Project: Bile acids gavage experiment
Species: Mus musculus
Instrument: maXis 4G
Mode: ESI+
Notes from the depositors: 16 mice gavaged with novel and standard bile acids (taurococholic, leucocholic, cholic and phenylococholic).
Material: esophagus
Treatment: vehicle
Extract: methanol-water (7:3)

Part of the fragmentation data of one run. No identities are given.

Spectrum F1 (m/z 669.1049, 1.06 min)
622.0312	999
623.0247	278
112.0504	275
286.1387	70
359.1524	63
508.0042	63
621.9748	62
306.0399	61
123.0129	58
159.0321	51
602.0239	51
540.0413	50

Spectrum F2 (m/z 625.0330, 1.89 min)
622.0289	999
623.0297	294
540.0036	119
477.9901	59
558.0188	33
541.0023	31
393.9671	22
475.9920	22

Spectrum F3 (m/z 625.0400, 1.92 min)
622.0267	999
623.0307	266
540.0022	124
477.9896	81
558.0095	43
475.9884	39
393.9680	35
455.9875	33
331.9487	31
541.0141	21

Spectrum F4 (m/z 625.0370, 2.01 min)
622.0271	999
623.0310	266
540.0071	143
477.9866	57
558.0114	51
541.0070	40
413.9823	32
475.9955	32
393.9682	31
455.9759	30

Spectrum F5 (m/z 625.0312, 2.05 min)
622.0275	999
623.0304	288
540.0046	153
477.9882	41
558.0200	35
475.9909	34
541.0078	33
455.9862	33
331.9560	28
415.9645	25
393.9641	24
351.9620	21

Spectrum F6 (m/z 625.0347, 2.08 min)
622.0278	999
623.0306	242
540.0052	136
477.9844	54
475.9922	35
558.0184	28
455.9850	27
541.0063	27
415.9677	23
351.9548	21
393.9673	21

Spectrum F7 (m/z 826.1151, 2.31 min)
622.0265	999
188.0701	401
205.0958	375
189.0720	135
623.0329	135
624.0322	58
146.0613	52
134.0328	33
198.0504	28
227.0729	27
471.0910	26
206.0925	26
303.1400	25
136.0615	25
159.0794	25
414.3896	25

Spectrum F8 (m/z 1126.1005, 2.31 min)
205.0957	999
188.0692	850
206.1027	106
922.0082	94
146.0621	70
228.0856	60
189.0693	58
833.1890	51
1048.0583	48
848.4119	39

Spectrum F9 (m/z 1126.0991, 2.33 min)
205.0961	999
188.0698	888
206.0999	184
922.0021	183
227.0723	86
146.0574	66
188.0139	54
1008.9316	49

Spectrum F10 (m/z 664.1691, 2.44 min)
566.1905	999
437.1504	876
622.0269	510
293.0991	386
664.1683	280
438.1445	191
357.0821	170
567.1954	155
535.1240	144
184.0949	140
439.1437	116
178.0347	114
159.0582	105
589.1395	102
503.1718	94
359.1075	88
177.0319	85
259.1087	84
491.1512	82
568.2112	79
623.0255	76
566.1303	74
254.0580	74
261.1276	71
256.0870	70
130.0624	69
231.0433	68
334.1195	68

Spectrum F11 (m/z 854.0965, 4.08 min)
233.0778	999
234.0813	160
129.1034	101
235.0777	53
414.2449	48
637.0439	44
284.1667	43
341.1794	41
377.1595	39
235.1055	37
150.0770	36
136.0673	36
347.1854	36
808.0167	36

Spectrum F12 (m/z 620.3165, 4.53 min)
540.0070	999
558.0138	333
477.9874	322
475.9884	211
415.9695	200
455.9870	156
393.9731	149
351.9651	129
331.9539	127
413.9799	123
290.9327	95
125.9923	94
457.9775	86
288.9301	85
353.9528	82
541.0049	69
455.2601	63
204.9809	54
349.9582	53
289.9401	51
411.9825	49
329.9615	46
269.9646	42
374.9679	42
352.9547	42
179.0523	40
332.9286	40
247.9276	40

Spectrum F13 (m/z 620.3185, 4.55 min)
540.0057	999
477.9908	460
558.0203	393
413.9738	253
393.9649	227
331.9542	202
415.9697	174
455.9857	163
540.9988	161
475.9937	161
351.9589	118
269.9380	86
289.9421	85
287.9478	78
349.9570	71
247.9301	64
335.2052	58
455.2487	56
290.9395	53
435.9839	53
268.1062	52
602.0227	50
395.9607	50
478.9864	50
496.0007	49
414.9720	46
559.0103	46
327.1811	45

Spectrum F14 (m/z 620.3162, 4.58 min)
540.0060	999
558.0132	399
477.9854	357
393.9712	270
413.9797	266
455.9885	231
415.9714	200
475.9962	174
331.9529	156
351.9608	139
455.2552	115
349.9619	94
333.1566	92
137.0992	90
212.1057	84
266.1321	82
391.9794	77
119.0907	76
169.0640	75
130.0490	69
238.1436	69
99.9951	64
287.9503	63
478.9797	63
352.2364	62
242.1203	60
290.9222	59
395.9557	57

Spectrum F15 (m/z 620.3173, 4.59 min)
540.0023	999
558.0165	434
477.9906	430
455.2539	389
333.1456	355
455.9894	227
393.9724	225
230.1192	202
212.1082	164
475.9878	162
137.0977	148
335.1995	129
541.0071	123
415.9720	116
413.9760	114
353.9537	112
298.1079	111
266.1322	102
277.2154	102
289.9433	92
162.0259	91
395.9577	81
231.0392	80
478.9821	77
309.9549	74
189.0312	73
345.1430	71
351.9579	70

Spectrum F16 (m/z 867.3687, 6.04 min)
453.1650	999
454.1688	269
437.1966	153
455.1668	89
311.2628	39
226.1600	34
358.1297	34
131.0735	33
456.1685	33
451.2224	32
439.2145	31
416.2206	31
231.1526	30
415.2112	30
130.1053	29
260.1414	29
132.0749	29

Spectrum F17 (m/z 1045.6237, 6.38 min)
520.3372	999
521.3402	279
542.3187	164
104.1066	89
184.0727	84
544.3339	58
522.3453	50
543.3246	46
568.3387	28
502.3296	28

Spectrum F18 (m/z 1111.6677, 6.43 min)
568.3380	999
544.3403	664
104.1085	473
590.3249	455
566.3199	393
542.3191	300
1109.6588	200
545.3488	178
591.3320	174
567.3225	167
569.3455	155
184.0739	154
543.3204	97
531.2516	89
570.3580	77
520.3336	73
546.3561	68
105.1118	65
582.3635	47
86.0992	40
671.4383	39
550.3328	33
507.2437	33
558.3467	31
584.3474	28
591.2507	28
647.4503	27
521.3517	26

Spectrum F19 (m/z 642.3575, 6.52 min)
339.2868	999
188.0893	378
152.0719	231
340.2953	168
558.3161	163
642.3588	94
294.0732	86
206.0916	85
122.0624	82
170.0774	79
189.0924	79
220.0389	70
540.2842	64
140.0708	63
277.0684	61
359.2054	57
361.2788	53
588.3475	50
125.0974	48
339.2438	48
121.0594	47
119.0912	45
94.0636	38
123.1176	38
141.0762	38
342.2994	37
104.1080	37
161.1311	37

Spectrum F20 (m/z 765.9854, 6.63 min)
518.3178	999
519.3212	274
104.1106	159
459.2444	82
496.3644	51
459.2794	43
518.8760	35
521.3264	35
496.3247	33
523.3563	32
359.0165	29
516.3157	29
520.3161	29

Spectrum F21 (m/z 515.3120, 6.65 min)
459.2471	999
104.1076	482
146.9812	116
460.2448	51
313.2720	37

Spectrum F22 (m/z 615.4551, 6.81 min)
319.2220	999
301.2101	250
320.2259	222
302.2144	77
321.2329	27
337.2717	26
462.2694	23
341.1942	23
480.2668	22

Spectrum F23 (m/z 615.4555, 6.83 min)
319.2220	999
320.2259	238
301.2108	213
302.2131	68
321.2249	42

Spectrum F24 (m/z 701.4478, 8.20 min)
373.2098	999
184.0727	205
374.2131	201
375.2179	29

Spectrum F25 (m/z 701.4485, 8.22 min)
373.2088	999
374.2109	260
184.0716	118
375.2114	34

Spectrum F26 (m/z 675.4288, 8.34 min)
349.2068	999
350.2125	255
373.2089	178
374.2092	54
149.0970	46
111.0848	40
187.1539	39
184.0689	37
228.0887	36
675.4351	36
327.1382	34
197.0834	33
235.0940	32

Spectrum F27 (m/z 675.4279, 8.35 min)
349.2083	999
373.2086	222
350.2145	111
184.0755	64
296.1536	54
115.0747	49
250.0399	48
495.1395	48
191.1759	47

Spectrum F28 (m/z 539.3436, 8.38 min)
539.3423	999
409.2855	150
410.2880	140
465.2922	113
181.0807	96
465.2676	91
283.2614	90
521.3386	84
284.2568	78
205.0698	75
140.0706	66
163.0720	66
117.0762	62
140.0421	62
351.1815	60
245.2278	59
189.1270	58
304.1256	58
332.1493	58
381.1251	58
523.3397	58
240.2732	56
421.2229	55
313.0828	54
501.2786	54

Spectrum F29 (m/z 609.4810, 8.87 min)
327.2227	999
328.2276	235
155.1053	56
231.0925	55
307.1583	50
377.1900	49
345.1981	48
90.9797	46
217.0746	46
108.0586	43
154.1222	40
178.0966	39
445.3221	37
125.0164	37
606.4209	36
107.0467	35
194.0537	34
209.0732	34
179.1031	34
440.2542	34

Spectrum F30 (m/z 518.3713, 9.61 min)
361.1889	999
362.1924	385
417.2478	380
305.1305	198
306.1290	147
418.2532	86
135.0028	81
474.3138	64
111.0815	55
199.0052	54
385.2380	53
473.3163	52
90.9776	50
370.2288	50
48.0724	49
176.9875	49
249.1074	49
453.2003	48

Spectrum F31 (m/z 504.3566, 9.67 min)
347.1751	999
291.1149	746
235.0561	229
348.1728	186
135.0018	155
184.8852	119
292.1199	112
403.2351	92
460.3049	81
237.1418	79
459.3062	67
404.2305	59
320.8558	53
410.2432	52
236.0529	50

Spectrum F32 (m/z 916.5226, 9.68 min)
780.5537	999
781.5567	512
782.5552	142
721.4791	131
158.9662	122
598.4977	97
133.0872	95
457.2379	92
455.2091	88
173.0964	83
597.4763	82
146.9833	79
235.1550	76
268.9646	72
181.1610	70
780.4861	67
313.1890	64
357.0014	64
409.2772	63
134.0941	57
131.0701	53
722.4833	53
781.4420	53
159.1319	51
283.1264	51
260.9537	51
270.9816	51
455.2757	51

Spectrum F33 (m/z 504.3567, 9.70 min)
347.1758	999
291.1121	941
235.0503	293
348.1804	269
403.2381	248
292.1210	141
404.2392	99
97.0678	59
236.0522	54
459.2972	42
175.0382	40
184.8923	38
460.3174	38
345.2473	36
349.1783	36
123.0389	35
147.1091	35
239.1481	35
252.8762	35
309.1229	35
201.0385	34
185.8864	33
235.1177	31
253.0708	30
234.8924	29
447.3005	29

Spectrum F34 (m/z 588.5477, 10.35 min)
588.5490	999
238.1134	481
270.9865	387
124.0460	382
334.2827	346
99.0193	333
216.9295	333
123.0453	324
311.1459	324
99.0438	319
132.9882	306
135.0093	306
424.9862	302
205.0426	297
322.1768	292
246.0819	283
110.1033	279
229.1440	279
270.9602	279
329.1572	270
131.0708	261
191.1417	261
523.2375	261
137.0542	256

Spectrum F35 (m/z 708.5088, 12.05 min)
551.3270	999
607.3914	822
495.2617	719
663.4506	592
608.3910	401
552.3295	359
496.2680	254
664.4584	228
439.2023	138
609.3971	91
665.4578	76
553.3309	70
440.2110	24
551.2174	21
663.3743	21
497.2620	20

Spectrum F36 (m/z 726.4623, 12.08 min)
685.4318	999
686.4350	475
687.4394	118
688.4419	20

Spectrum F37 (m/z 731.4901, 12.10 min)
687.4402	999
686.4347	759
688.4468	330
665.5559	88
688.5560	84
687.5335	69
654.3735	61
138.0910	59
219.1274	51
459.2133	51
685.4768	51
94.0403	50
103.0142	50
111.1159	48
439.1873	48
161.0161	48
197.1106	45

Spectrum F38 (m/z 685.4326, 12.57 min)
317.2012	999
318.2101	587
132.9854	382
325.1534	286
305.1234	250
229.0137	211
683.5754	205
179.0740	202
683.4926	193
123.0453	184
205.0411	181
193.0803	178
317.1405	178
209.0797	175
351.2086	175
399.2893	172

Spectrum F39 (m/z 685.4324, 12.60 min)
685.4344	999
317.2068	757
318.2113	121
237.1051	116
251.0926	103
267.1228	90
232.1006	69
329.1662	68
209.0724	66
381.1927	65
269.0979	63
311.1421	60
139.0332	59
265.1050	59
219.1859	58
311.1050	58
318.2595	58
341.1624	58
151.1191	56
163.0765	55
327.1698	55

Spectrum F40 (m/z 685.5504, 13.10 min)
317.2074	999
685.5514	639
318.2093	247
201.1675	52
198.9630	44
327.1414	44
251.1211	39
683.6259	37
274.8931	34
319.2157	31
409.2714	31
381.1827	31
237.1163	30
147.0018	30
213.1082	29
191.0295	29
180.1477	28
209.0793	27
263.1889	27
365.1924	27
368.1714	27
123.0431	26

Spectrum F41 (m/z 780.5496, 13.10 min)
146.9816	999
780.5453	661
184.0733	555
597.4825	497
721.4766	492
598.4839	272
722.4717	198
575.5054	162
576.5097	93
599.4862	92
209.0798	85
145.0162	82
445.2600	81
393.0862	72
635.3563	71
724.4946	71
243.1523	69
209.1140	65
226.9439	64
723.4896	62
207.1216	60
291.1910	57
357.2344	56
370.9905	56
595.3438	56
166.0815	55
465.2260	55
116.0875	54

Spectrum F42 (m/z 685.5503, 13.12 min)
317.2054	999
685.5521	299
318.2082	243
286.9698	40
319.2085	38
133.0780	30
323.1881	28
485.2438	28
179.1007	26
211.1301	25
305.2271	25
309.1577	25
236.1281	25
149.0588	24
123.0449	24
182.0974	24
247.0286	24
437.1483	24
140.0667	24
125.1372	23
242.0081	23
206.8872	22
237.0984	22
270.9865	22
255.1625	22
344.9830	22
412.9014	21
227.9559	21

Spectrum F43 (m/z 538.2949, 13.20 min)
200.9515	999
489.8000	156
226.9566	120
336.9210	113
158.9653	90
453.7713	81
300.3039	65
507.8412	65
283.0988	64
363.7906	63
256.2671	61
454.7779	59
240.0921	57
253.1016	57
337.8095	56
218.0067	55
381.7999	54
277.1370	52
367.2268	52
423.8069	52
399.8098	50
405.0300	50
327.1387	49
216.9237	48

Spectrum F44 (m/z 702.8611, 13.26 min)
226.9488	999
362.9201	153
158.9638	124
430.9121	66
227.9498	45
294.9360	31
184.0704	25
363.9271	24

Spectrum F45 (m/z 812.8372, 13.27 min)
336.9255	999
200.9495	634
226.9515	381
404.9051	289
472.9007	275
582.8629	184
158.9627	165
362.9265	151
430.9186	125
294.9334	105
146.9794	94
90.9785	88
338.9280	88
431.9310	70
268.9406	69
442.2845	69
446.8941	67
336.8800	66
332.9398	64
781.5689	62
310.9256	58
430.8938	58
213.0514	52
214.0765	51
378.9084	51
537.2637	51
197.0820	50
612.8567	50

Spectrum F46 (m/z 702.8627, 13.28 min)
226.9511	999
158.9637	171
362.9209	154
430.9093	47
294.9359	34
90.9769	30
226.9132	30
227.9527	25
200.9562	24
